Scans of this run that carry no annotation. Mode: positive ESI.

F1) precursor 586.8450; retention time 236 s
<mz_array>89.0588 133.0841 155.0677 175.0955 177.1106 199.0975 239.1476 287.1469 305.1537 331.1768 393.2104 437.2355 481.2684 578.3143</mz_array>
<intensity_array>57 100 16 13 31 16 13 19 15 12 14 15 12 18</intensity_array>

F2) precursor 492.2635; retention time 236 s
<mz_array>89.0583 90.0632 99.0442 129.0521 133.0851 437.2345 454.5286 479.2485 489.2432 489.7466 490.2509</mz_array>
<intensity_array>29 17 18 31 18 15 15 32 100 29 16</intensity_array>

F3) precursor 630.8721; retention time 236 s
<mz_array>89.0589 95.0495 133.0841 177.1120 217.1046 265.1618 283.1752 287.1489 305.1541 349.1859 375.2130 481.2554</mz_array>
<intensity_array>41 21 100 80 22 19 18 20 20 29 18 42</intensity_array>

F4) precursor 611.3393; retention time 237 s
<mz_array>89.0584 111.0432 133.0856 177.1111 199.0965 243.1192 261.1320 305.1573 437.2357 600.3323 600.8312 608.3163 608.8154 609.3237</mz_array>
<intensity_array>35 11 56 37 11 9 9 15 16 13 13 100 61 36</intensity_array>

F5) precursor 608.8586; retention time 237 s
<mz_array>87.0415 89.0589 111.0400 133.0847 177.1098 195.1199 217.1037 261.1316 305.1548 349.1820 437.2324 477.2165 600.3315 600.8433</mz_array>
<intensity_array>9 69 10 100 24 12 14 18 12 24 11 9 11 12</intensity_array>

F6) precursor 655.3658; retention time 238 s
<mz_array>87.0425 89.0589 95.0484 111.0423 133.0854 177.1115 305.1604 375.2022 437.2330 481.2685 652.3433 652.8416 653.3516 653.8391</mz_array>
<intensity_array>22 46 19 18 87 41 18 21 24 17 100 71 35 37</intensity_array>

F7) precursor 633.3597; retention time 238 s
<mz_array>89.0588 131.0691 133.0848 177.1095 221.1355 305.1571 331.1731 393.2090 419.2253 437.2325 622.8426 630.3287 630.8316 631.3290</mz_array>
<intensity_array>29 19 100 22 12 15 12 13 13 12 13 91 61 21</intensity_array>

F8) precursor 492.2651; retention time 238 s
<mz_array>89.0569 133.0840 144.0740 249.1111 314.0766 362.6943 416.7091 489.2473</mz_array>
<intensity_array>79 100 39 50 28 29 32 44</intensity_array>

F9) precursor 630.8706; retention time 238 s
<mz_array>89.0593 133.0850 155.0688 177.1119 239.1502 305.1567 327.2018 331.1720 349.1864 375.1989 437.2350 622.3463 622.8530 623.3456</mz_array>
<intensity_array>54 100 10 37 11 12 15 18 14 11 20 26 14 11</intensity_array>

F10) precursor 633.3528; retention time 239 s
<mz_array>89.0584 133.0843 155.0690 177.1112 217.1015 287.1475 305.1541 331.1736 349.1835 393.2064 481.2603 630.3290 630.8327 631.3320</mz_array>
<intensity_array>46 71 10 19 11 11 13 13 12 9 15 100 59 36</intensity_array>

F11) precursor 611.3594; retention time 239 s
<mz_array>89.0584 133.0849 177.1117 195.1211 221.1367 239.1467 243.1227 283.1743 287.1494 327.1937 331.1713 371.2263 608.3162 608.8232</mz_array>
<intensity_array>56 100 34 13 12 13 17 10 18 13 14 10 26 26</intensity_array>

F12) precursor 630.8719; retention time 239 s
<mz_array>89.0585 133.0842 134.0872 177.1104 199.0944 217.1053 261.1309 287.1464 305.1569 349.1838 393.2032 437.2411 481.2628 622.8453</mz_array>
<intensity_array>49 100 14 33 15 15 17 21 21 18 19 23 18 16</intensity_array>

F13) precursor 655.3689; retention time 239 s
<mz_array>89.0582 133.0848 155.0673 175.0981 177.1108 239.1446 243.1236 287.1437 305.1570 327.2000 652.3426 652.8470 653.3422 653.8555</mz_array>
<intensity_array>60 100 23 18 55 17 13 22 18 19 72 48 28 21</intensity_array>

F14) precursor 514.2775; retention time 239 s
<mz_array>89.0570 133.0838 188.1044 481.2486 500.2285 511.2527 511.7513</mz_array>
<intensity_array>100 55 84 61 72 69 58</intensity_array>

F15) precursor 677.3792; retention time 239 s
<mz_array>89.0578 133.0838 175.0956 177.1076 217.1023 261.1267 283.1808 305.1552 349.1913 350.1846 393.2043 674.3564 674.8612 675.3605</mz_array>
<intensity_array>39 77 21 32 21 20 23 39 35 26 38 92 100 36</intensity_array>

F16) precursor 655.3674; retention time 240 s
<mz_array>87.0428 89.0586 133.0848 177.1101 261.1263 287.1482 349.1827 437.2359 481.2672 644.8660 652.3405 652.8436 653.3426 653.8428</mz_array>
<intensity_array>12 61 72 32 11 15 15 21 12 11 100 90 31 15</intensity_array>

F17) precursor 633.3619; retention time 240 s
<mz_array>87.0434 89.0585 133.0848 134.0876 175.0954 177.1106 195.1184 239.1460 243.1217 283.1733 287.1464 331.1732 630.3292 630.8324</mz_array>
<intensity_array>19 58 100 9 10 51 14 17 10 12 15 11 38 25</intensity_array>

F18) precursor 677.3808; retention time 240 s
<mz_array>89.0595 133.0843 175.0936 177.1100 239.1498 283.1736 327.2017 371.2258 415.2566 419.2259 437.2368 674.3563 674.8568 675.3568</mz_array>
<intensity_array>59 100 16 22 17 14 15 17 13 13 21 64 22 22</intensity_array>

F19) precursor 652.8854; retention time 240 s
<mz_array>89.0588 133.0849 177.1115 199.0933 243.1228 261.1316 287.1504 305.1584 349.1815 375.2017 393.2103 437.2373 525.2899 644.3605</mz_array>
<intensity_array>48 100 25 14 14 13 13 13 15 19 14 14 15 19</intensity_array>

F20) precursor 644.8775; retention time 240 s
<mz_array>87.0423 89.0588 133.0848 177.1109 217.1029 261.1299 287.1490 305.1530 349.1822 375.2008 393.2087 437.2357 481.2578 525.2905</mz_array>
<intensity_array>19 57 100 61 17 29 18 24 28 17 36 42 24 15</intensity_array>

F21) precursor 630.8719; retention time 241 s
<mz_array>87.0424 89.0582 133.0844 155.0693 175.0953 177.1106 221.1376 239.1466 243.1192 283.1748 287.1486 327.2033 437.2349 459.2795</mz_array>
<intensity_array>11 68 100 12 11 51 14 18 11 12 20 9 10 8</intensity_array>

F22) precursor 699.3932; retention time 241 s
<mz_array>89.0575 131.0694 133.0841 175.0961 177.1132 349.1830 437.2313 644.0068 688.3785 688.8875 696.3711 696.8644 697.3760 697.8784</mz_array>
<intensity_array>25 17 86 25 38 17 18 48 21 31 100 52 31 35</intensity_array>

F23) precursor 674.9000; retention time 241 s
<mz_array>87.0443 89.0596 131.0684 133.0844 134.0863 177.1108 261.1294 265.1595 287.1478 327.2009 349.1832 375.2009 419.2227 481.2637</mz_array>
<intensity_array>9 46 9 100 10 59 16 9 9 10 13 13 21 16</intensity_array>

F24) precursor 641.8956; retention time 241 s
<mz_array>89.0593 133.0843 175.0941 177.1097 243.1205 261.1281 287.1468 305.1577 349.1826 393.2105 437.2342 481.2577 525.2849 640.3322</mz_array>
<intensity_array>62 100 17 34 21 18 17 24 30 35 38 19 15 30</intensity_array>

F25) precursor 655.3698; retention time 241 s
<mz_array>87.0422 89.0587 131.0693 133.0844 134.0882 177.1106 221.1391 239.1474 331.1746 349.1846 419.2296 652.3437 652.8464 653.3463</mz_array>
<intensity_array>16 75 11 100 11 35 14 12 17 13 12 62 44 18</intensity_array>

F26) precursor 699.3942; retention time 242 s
<mz_array>89.0593 133.0844 177.1115 349.1808 371.2213 437.2341 525.2919 644.0079 677.3599 685.3513 688.3923 696.3708 696.8710 697.3725</mz_array>
<intensity_array>100 89 69 34 29 25 24 73 24 24 38 89 69 43</intensity_array>

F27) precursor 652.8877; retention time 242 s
<mz_array>89.0583 133.0848 155.0688 177.1109 221.1374 239.1458 283.1716 287.1469 305.1565 327.2032 331.1776 349.1791 419.2243 437.2355</mz_array>
<intensity_array>60 100 11 38 14 12 11 12 11 14 11 10 11 10</intensity_array>

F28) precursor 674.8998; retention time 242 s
<mz_array>89.0587 133.0849 177.1106 217.1034 261.1293 287.1479 349.1840 375.2015 393.2092 437.2325 481.2662 666.3760 666.8770 667.3671</mz_array>
<intensity_array>36 100 50 15 22 14 22 12 15 15 15 24 15 15</intensity_array>

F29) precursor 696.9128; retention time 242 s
<mz_array>89.0584 133.0846 175.0934 177.1103 217.1042 243.1232 283.1664 287.1466 305.1539 349.1810 371.2252 375.2001 393.2100 481.2615</mz_array>
<intensity_array>63 100 12 55 12 12 14 18 12 15 11 14 12 14</intensity_array>

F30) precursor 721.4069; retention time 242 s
<mz_array>89.0589 133.0845 177.1113 261.1295 331.1763 393.2048 437.2390 481.2601 525.2900 710.4025 710.9138 718.3826 718.8873 719.3828</mz_array>
<intensity_array>45 100 41 24 21 26 26 23 28 24 24 91 72 42</intensity_array>

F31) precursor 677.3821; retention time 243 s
<mz_array>89.0586 133.0842 155.0682 177.1097 239.1487 243.1203 261.1295 287.1466 331.1741 375.1987 437.2325 674.3549 674.8564 675.3588</mz_array>
<intensity_array>73 100 16 51 15 14 15 16 18 14 16 61 48 26</intensity_array>

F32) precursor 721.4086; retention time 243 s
<mz_array>87.0434 89.0584 113.0573 133.0851 177.1114 221.1370 239.1456 287.1515 481.2645 525.2860 710.3999 718.3845 718.8887 719.3809</mz_array>
<intensity_array>35 86 24 100 73 24 27 28 30 26 26 59 54 35</intensity_array>

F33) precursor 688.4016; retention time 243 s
<mz_array>89.0580 133.0848 177.1104 199.0947 217.1047 305.1572 349.1814 393.2061 437.2305 481.2644 525.2896 655.3469 685.3581 685.8540</mz_array>
<intensity_array>57 100 52 17 12 18 43 26 21 24 12 18 17 14</intensity_array>

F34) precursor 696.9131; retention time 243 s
<mz_array>89.0587 133.0842 177.1103 217.1039 221.1388 261.1316 287.1446 305.1581 327.2022 349.1829 437.2401 481.2600 688.3860 688.8856</mz_array>
<intensity_array>39 100 44 18 13 16 12 14 13 12 14 14 23 25</intensity_array>

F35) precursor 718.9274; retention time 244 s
<mz_array>89.0590 133.0853 177.1109 221.1362 239.1481 283.1747 287.1481 305.1631 327.2029 331.1725 371.2268 375.2042 415.2554 419.2289</mz_array>
<intensity_array>78 100 48 22 14 21 18 16 11 13 10 15 12 22</intensity_array>

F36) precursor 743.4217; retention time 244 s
<mz_array>89.0587 131.0656 133.0838 177.1106 221.1384 327.2023 393.2102 710.3922 732.4016 732.9174 733.9157 740.3885 740.8971 741.3965</mz_array>
<intensity_array>39 15 100 29 44 24 19 17 21 17 18 66 59 29</intensity_array>

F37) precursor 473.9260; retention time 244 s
<mz_array>89.0593 111.0419 133.0839 177.1107 217.1086 261.1312 349.1813 393.2100 415.1952 437.2326 471.3322 471.9124 472.2481 472.3651</mz_array>
<intensity_array>45 34 66 52 48 30 40 71 58 100 38 59 69 38</intensity_array>

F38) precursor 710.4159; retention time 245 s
<mz_array>89.0581 133.0841 177.1125 243.1196 261.1329 305.1544 349.1801 375.2029 437.2383 481.2630 525.2816 677.8716 685.3501 708.3565</mz_array>
<intensity_array>67 100 42 16 23 17 15 18 25 13 17 14 18 15</intensity_array>

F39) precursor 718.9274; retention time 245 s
<mz_array>89.0586 133.0852 177.1106 199.0973 261.1326 283.1736 287.1458 327.1974 349.1856 393.2126 415.2540 437.2375 710.4083 710.9011</mz_array>
<intensity_array>40 100 39 17 18 20 17 13 14 15 15 18 23 32</intensity_array>

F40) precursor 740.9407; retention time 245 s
<mz_array>89.0595 113.0560 131.0686 133.0835 175.0951 177.1118 283.1732 305.1521 327.1991 375.2001 415.2540 437.2329 507.2846 732.9164</mz_array>
<intensity_array>87 11 15 100 16 45 27 11 19 11 19 11 17 12</intensity_array>

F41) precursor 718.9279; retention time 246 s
<mz_array>87.0423 89.0581 133.0849 155.0692 177.1119 221.1355 305.1566 327.2025 349.1829 393.2087 481.2665 710.3964 710.9006 711.4042</mz_array>
<intensity_array>17 60 100 13 65 19 16 14 15 14 17 32 15 17</intensity_array>

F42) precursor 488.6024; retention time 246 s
<mz_array>89.0589 133.0852 144.0762 177.1072 217.0997 261.1272 305.1558 349.1825 393.2120 394.2197 437.2404 481.2635 486.5833 486.9208</mz_array>
<intensity_array>22 17 16 21 14 30 13 21 21 13 23 30 100 44</intensity_array>

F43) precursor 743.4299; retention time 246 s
<mz_array>89.0585 133.0845 177.1129 243.1226 305.1557 327.1951 437.2378 481.2582 569.3210 732.4100 732.9116 740.3937 740.8975 741.4078</mz_array>
<intensity_array>63 100 42 15 19 15 14 19 14 15 23 50 23 30</intensity_array>

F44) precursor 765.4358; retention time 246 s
<mz_array>89.0580 133.0844 177.1111 221.1397 283.1756 305.1512 349.1769 437.2399 481.2542 754.4215 754.9194 762.9160 763.4375 763.9301</mz_array>
<intensity_array>37 100 41 17 14 15 27 24 21 32 17 53 31 21</intensity_array>

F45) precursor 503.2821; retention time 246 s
<mz_array>87.0442 89.0585 113.0564 133.0855 137.0591 173.0782 305.1595 349.1825 393.2055 437.2339 438.2360 481.2606 501.2590 501.5948</mz_array>
<intensity_array>21 39 15 34 20 16 36 37 28 76 15 66 100 90</intensity_array>

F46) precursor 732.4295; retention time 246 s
<mz_array>87.0431 89.0596 133.0848 177.1101 261.1293 305.1549 349.1865 393.2143 437.2363 481.2583 525.2817 699.3760 729.3796 729.8786</mz_array>
<intensity_array>16 20 100 37 21 14 16 13 26 20 16 12 23 13</intensity_array>

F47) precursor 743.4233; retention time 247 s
<mz_array>89.0591 133.0843 177.1107 221.1371 349.1827 375.2018 393.2096 481.2653 525.2927 732.4155 732.9113 740.3958 740.8990 741.4024</mz_array>
<intensity_array>55 100 59 18 25 16 20 16 14 31 33 71 38 46</intensity_array>

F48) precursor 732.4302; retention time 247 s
<mz_array>89.0584 133.0851 175.0958 177.1104 265.1651 287.1514 305.1580 349.1821 371.2252 393.2039 437.2330 481.2608 525.2894 569.3162</mz_array>
<intensity_array>42 100 17 33 13 12 15 36 11 12 14 21 15 12</intensity_array>

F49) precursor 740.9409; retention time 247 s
<mz_array>87.0431 89.0581 133.0842 177.1111 199.0937 221.1371 243.1245 327.1990 375.2000 393.2113 463.2593 481.2614 525.2913 732.9122</mz_array>
<intensity_array>12 38 100 32 11 17 11 13 11 10 11 12 12 14</intensity_array>

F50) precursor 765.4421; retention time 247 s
<mz_array>89.0577 133.0848 177.1108 221.1366 239.1505 327.1979 349.1807 371.2291 393.2084 754.4214 762.4086 762.9122 763.4104 763.9064</mz_array>
<intensity_array>40 100 28 24 14 15 16 13 27 22 46 45 25 28</intensity_array>

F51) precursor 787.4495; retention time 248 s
<mz_array>89.0590 133.0848 177.1107 221.1385 309.1892 349.1806 353.2242 393.2035 415.2768 776.4412 784.4282 784.9282 785.4137 785.4581</mz_array>
<intensity_array>47 100 45 17 14 18 17 34 15 16 28 37 20 14</intensity_array>

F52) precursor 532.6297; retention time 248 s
<mz_array>89.0584 133.0829 144.0740 177.1111 261.1289 349.1850 393.2102 411.2581 437.2329 481.2624 488.5881 525.2900 530.6093 530.9424</mz_array>
<intensity_array>73 60 22 25 22 29 46 23 50 42 30 53 97 100</intensity_array>

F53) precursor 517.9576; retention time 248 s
<mz_array>89.0594 133.0854 155.0674 217.1044 243.1203 336.2445 349.1907 393.2087 437.2362 479.2570 481.2631 497.2683 515.9340 516.2725</mz_array>
<intensity_array>68 44 22 19 28 30 23 29 47 21 31 20 100 86</intensity_array>

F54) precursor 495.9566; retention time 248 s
<mz_array>87.0438 89.0588 95.0486 107.0687 133.0839 155.0685 175.0966 177.1114 178.1163 199.0946 327.1971 375.1972 393.2123 437.2336</mz_array>
<intensity_array>23 77 8 12 100 10 8 35 8 12 10 9 16 13</intensity_array>

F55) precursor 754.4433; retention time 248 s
<mz_array>89.0596 131.0679 133.0845 177.1111 221.1374 261.1310 305.1548 349.1789 393.2121 437.2359 438.2388 481.2577 525.2830 751.4006</mz_array>
<intensity_array>55 13 100 37 18 14 23 19 20 24 11 11 16 15</intensity_array>

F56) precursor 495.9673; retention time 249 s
<mz_array>87.0418 89.0586 91.0447 102.0664 111.0436 113.0580 133.0845 177.1100 195.1236 199.0941 239.1440 327.1977 393.2057 437.2308</mz_array>
<intensity_array>18 75 11 9 10 9 100 28 9 14 9 10 14 16</intensity_array>

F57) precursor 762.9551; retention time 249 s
<mz_array>89.0589 133.0846 177.1107 178.1155 221.1359 265.1633 305.1526 327.1974 375.2039 393.2139 525.2881 569.3067 754.4295 754.9282</mz_array>
<intensity_array>52 100 78 19 44 16 19 15 20 20 20 15 44 21</intensity_array>

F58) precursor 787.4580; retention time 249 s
<mz_array>89.0586 133.0849 134.0892 177.1091 221.1370 327.1993 393.2046 437.2341 525.2800 776.4360 784.4243 784.9371 785.4330 785.9304</mz_array>
<intensity_array>57 100 17 44 33 17 13 22 20 17 39 49 30 16</intensity_array>

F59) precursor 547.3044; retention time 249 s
<mz_array>89.0589 133.0850 177.1088 295.1554 349.1776 371.2326 393.2080 437.2355 481.2603 525.2800 526.2899 538.6132 545.2784 545.6290</mz_array>
<intensity_array>68 100 42 20 19 24 36 54 45 61 29 23 42 57</intensity_array>

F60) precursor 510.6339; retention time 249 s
<mz_array>89.0585 99.0445 111.0437 113.0584 133.0844 177.1112 221.1367 261.1281 335.2390 393.2048 437.2275 438.2370 478.2582 481.2621</mz_array>
<intensity_array>68 14 12 10 100 24 16 15 13 13 10 13 11 16</intensity_array>

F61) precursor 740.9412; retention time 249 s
<mz_array>89.0587 90.0616 133.0850 134.0883 175.0953 177.1098 239.1479 283.1747 287.1454 331.1756 371.2289 437.2331 569.3275 732.4027</mz_array>
<intensity_array>67 16 100 16 15 53 12 25 21 12 13 11 15 12</intensity_array>

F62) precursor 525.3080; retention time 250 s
<mz_array>87.0417 89.0588 133.0839 175.0956 177.1111 217.1034 261.1275 305.1554 349.1820 393.2070 437.2342 481.2627 503.2618 509.2516</mz_array>
<intensity_array>17 89 100 12 28 13 12 17 27 20 26 23 17 11</intensity_array>

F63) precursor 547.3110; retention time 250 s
<mz_array>89.0585 133.0847 137.0575 177.1116 217.1046 261.1293 349.1809 393.2057 437.2297 481.2634 482.2658 525.2880 545.2860 545.6235</mz_array>
<intensity_array>42 52 15 46 15 25 22 18 56 38 24 35 100 39</intensity_array>

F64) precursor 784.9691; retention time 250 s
<mz_array>89.0588 111.0441 133.0844 177.1100 221.1375 305.1531 309.1919 331.1717 349.1794 463.2628 481.2637 551.2975 776.4351 776.9401</mz_array>
<intensity_array>56 15 100 59 16 36 20 15 15 16 15 15 36 22</intensity_array>

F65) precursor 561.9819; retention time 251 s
<mz_array>89.0593 133.0849 177.1130 219.1169 261.1281 305.1619 393.2126 437.2411 481.2578 525.2817 545.6232 547.2798 559.9556 560.2654</mz_array>
<intensity_array>45 41 21 11 12 15 29 17 33 13 14 14 43 100</intensity_array>

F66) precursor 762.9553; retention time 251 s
<mz_array>87.0424 89.0584 133.0848 177.1114 283.1761 287.1461 353.2157 371.2222 375.2039 415.2542 463.2554 551.3049 644.0059 755.4333</mz_array>
<intensity_array>10 46 100 83 32 12 11 10 11 11 9 8 10 9</intensity_array>

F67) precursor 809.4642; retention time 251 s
<mz_array>87.0433 89.0582 133.0851 177.1120 178.1135 305.1571 419.2289 507.2800 525.2908 569.3154 798.4609 806.4329 806.9370 807.4632</mz_array>
<intensity_array>17 49 100 68 15 28 19 16 20 20 21 45 29 40</intensity_array>

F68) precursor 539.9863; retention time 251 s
<mz_array>89.0592 133.0844 148.0056 155.0693 177.1115 413.2668 437.2313 481.2581 484.2557 502.2634 520.2628 525.2873 537.3942 538.2810</mz_array>
<intensity_array>78 100 16 16 38 21 20 33 37 29 23 26 26 34</intensity_array>

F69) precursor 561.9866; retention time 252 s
<mz_array>89.0573 133.0845 144.0769 155.0694 175.0947 177.1087 305.1538 349.1810 393.2012 437.2343 481.2616 525.2902 559.9557 560.2633</mz_array>
<intensity_array>26 92 16 14 17 16 24 23 16 20 27 31 50 100</intensity_array>

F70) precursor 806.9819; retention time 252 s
<mz_array>87.0416 89.0586 133.0847 177.1123 217.1044 219.1207 221.1351 283.1772 305.1563 375.2034 463.2551 613.3378 798.4533 799.4703</mz_array>
<intensity_array>26 37 100 85 13 22 18 13 13 20 14 18 16 14</intensity_array>

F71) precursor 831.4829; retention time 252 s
<mz_array>133.0846 177.1096 178.1099 209.0775 464.2564 481.2531 644.0084 820.4661 820.9629 821.4730 828.4531 828.9697 829.4757 829.9724</mz_array>
<intensity_array>100 19 17 17 24 18 16 36 29 40 39 54 49 17</intensity_array>

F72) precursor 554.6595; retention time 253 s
<mz_array>87.0430 89.0585 133.0846 134.0858 144.0751 166.0850 177.1106 261.1283 305.1568 327.2035 393.2104 481.2614 525.2882 526.2906</mz_array>
<intensity_array>13 100 96 9 15 9 14 10 25 9 20 28 31 13</intensity_array>

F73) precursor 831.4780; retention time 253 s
<mz_array>89.0617 133.0833 177.1104 209.0789 221.1393 309.1906 349.1823 644.0057 820.9664 828.4503 828.9585 829.4185 829.4744 829.9467</mz_array>
<intensity_array>26 100 52 22 20 23 34 20 56 50 37 26 88 20</intensity_array>

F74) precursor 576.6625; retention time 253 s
<mz_array>89.0585 133.0840 177.1102 221.1333 283.1692 305.1593 349.1804 393.2042 437.2357 481.2595 525.2884 569.3179 574.6343 574.9717</mz_array>
<intensity_array>44 100 44 25 20 43 38 23 37 30 28 24 64 73</intensity_array>

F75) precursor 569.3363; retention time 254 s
<mz_array>87.0429 89.0582 131.0702 133.0846 137.0585 144.0749 177.1106 305.1524 349.1823 393.2117 437.2304 481.2594 525.2915 566.3932</mz_array>
<intensity_array>11 58 9 100 9 11 30 10 10 17 9 21 10 11</intensity_array>

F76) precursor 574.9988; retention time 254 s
<mz_array>89.0584 131.0661 133.0849 144.0748 177.1104 232.1283 305.1574 349.1808 393.2094 437.2360 481.2620 525.2880 547.2798 569.3167</mz_array>
<intensity_array>46 9 100 13 17 10 13 17 21 29 25 24 13 13</intensity_array>

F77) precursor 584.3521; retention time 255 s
<mz_array>87.0456 89.0593 133.0846 177.1112 178.1151 221.1367 305.1582 327.1943 393.2091 437.2377 463.2470 525.2969 567.2842 569.3143</mz_array>
<intensity_array>10 54 100 24 11 13 14 12 20 20 14 19 10 15</intensity_array>

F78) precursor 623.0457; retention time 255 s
<mz_array>289.9435 331.9549 333.9533 351.9585 393.9706 413.9764 415.9747 455.9861 475.9919 477.9908 478.9783 540.0045 541.0084 558.0162</mz_array>
<intensity_array>4 11 4 8 15 11 12 18 18 37 4 100 7 33</intensity_array>

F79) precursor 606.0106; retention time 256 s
<mz_array>89.0571 133.0844 177.1088 331.1685 393.2084 437.2357 438.2371 481.2615 525.2856 569.3213 586.4727 589.6659 603.9924 604.3142</mz_array>
<intensity_array>59 100 28 30 35 78 32 65 60 52 26 27 50 56</intensity_array>

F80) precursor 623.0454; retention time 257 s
<mz_array>331.9528 351.9604 393.9673 413.9759 415.9705 455.9867 457.9842 475.9928 477.9907 540.0045 541.0097 558.0171 620.6707 621.0012</mz_array>
<intensity_array>7 7 14 10 11 12 9 15 30 100 11 26 6 4</intensity_array>

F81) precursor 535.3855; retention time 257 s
<mz_array>84.0802 129.1003 130.0837 147.1131 225.1605 317.2295 335.2328 353.2408 354.2442 481.3387 499.3525 517.3650 518.3701 519.3674</mz_array>
<intensity_array>22 45 13 19 10 18 25 11 12 13 29 100 55 13</intensity_array>

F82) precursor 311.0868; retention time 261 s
<mz_array>85.0273 92.0482 108.0431 125.0564 127.0494 141.0522 154.0605 155.0679 156.0103 156.0750 157.0782 173.0578 218.0223 245.1037</mz_array>
<intensity_array>5 44 64 5 6 11 16 7 24 100 6 13 5 6</intensity_array>

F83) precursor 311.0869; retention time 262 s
<mz_array>80.0487 92.0485 108.0428 110.0607 125.0570 127.0499 141.0534 154.0595 155.0634 156.0109 156.0753 157.0775 173.0581 218.0223</mz_array>
<intensity_array>8 59 80 8 10 7 13 17 8 27 100 9 17 8</intensity_array>

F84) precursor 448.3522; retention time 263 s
<mz_array>100.0743 128.0694 140.1045 147.1139 161.1324 273.2193 428.3138 429.3167 430.3308 431.3351 432.3408</mz_array>
<intensity_array>4 10 3 2 6 5 10 3 100 34 6</intensity_array>

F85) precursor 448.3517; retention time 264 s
<mz_array>100.0752 128.0692 129.0731 161.1295 255.2097 273.2177 428.3141 430.3311 431.3340 432.3361</mz_array>
<intensity_array>7 16 2 6 4 2 7 100 31 5</intensity_array>

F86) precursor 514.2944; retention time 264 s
<mz_array>126.0207 199.1476 225.1623 227.1407 243.1414 253.1574 317.2260 318.2307 335.2351 336.2378 353.2451 354.2499 460.2486 478.2577</mz_array>
<intensity_array>21 10 9 29 12 34 36 18 100 24 41 15 23 21</intensity_array>

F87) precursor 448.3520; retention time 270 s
<mz_array>100.0750 128.0690 140.1062 156.1012 161.1313 255.2108 273.2190 430.3306 431.3343 432.3359</mz_array>
<intensity_array>3 29 2 3 7 4 4 100 32 4</intensity_array>

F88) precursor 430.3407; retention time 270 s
<mz_array>81.0325 100.0742 123.0792 128.0695 129.0736 140.1068 156.0998 159.1177 161.1307 182.1182 189.1611 201.1608 255.2073 273.2230</mz_array>
<intensity_array>6 8 4 100 6 10 9 4 19 4 4 4 9 22</intensity_array>

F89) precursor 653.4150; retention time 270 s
<mz_array>126.0536 138.0534 139.0557 144.0649 168.0640 186.0738 187.0782 204.0852 205.0882 222.0956 339.2686 340.2696 414.3018 415.3090</mz_array>
<intensity_array>27 40 4 12 28 28 3 100 10 4 6 3 7 4</intensity_array>

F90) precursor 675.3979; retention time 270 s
<mz_array>244.0808 430.3287 452.2701 465.5236</mz_array>
<intensity_array>100 94 42 36</intensity_array>

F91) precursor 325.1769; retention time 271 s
<mz_array>109.0434 116.0479 166.0636 221.0632 222.0682 227.0728 234.0685 235.0786 241.0891 242.0938 246.0705 247.0788 248.0839 262.1017</mz_array>
<intensity_array>100 15 17 12 8 6 19 7 7 6 7 26 7 30</intensity_array>

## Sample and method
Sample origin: Homo sapiens
Instrument: maXis
Sample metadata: material: feces; clinical group: ulcerative colitis
Dataset: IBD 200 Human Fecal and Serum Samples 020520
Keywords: human, fecal, IBD
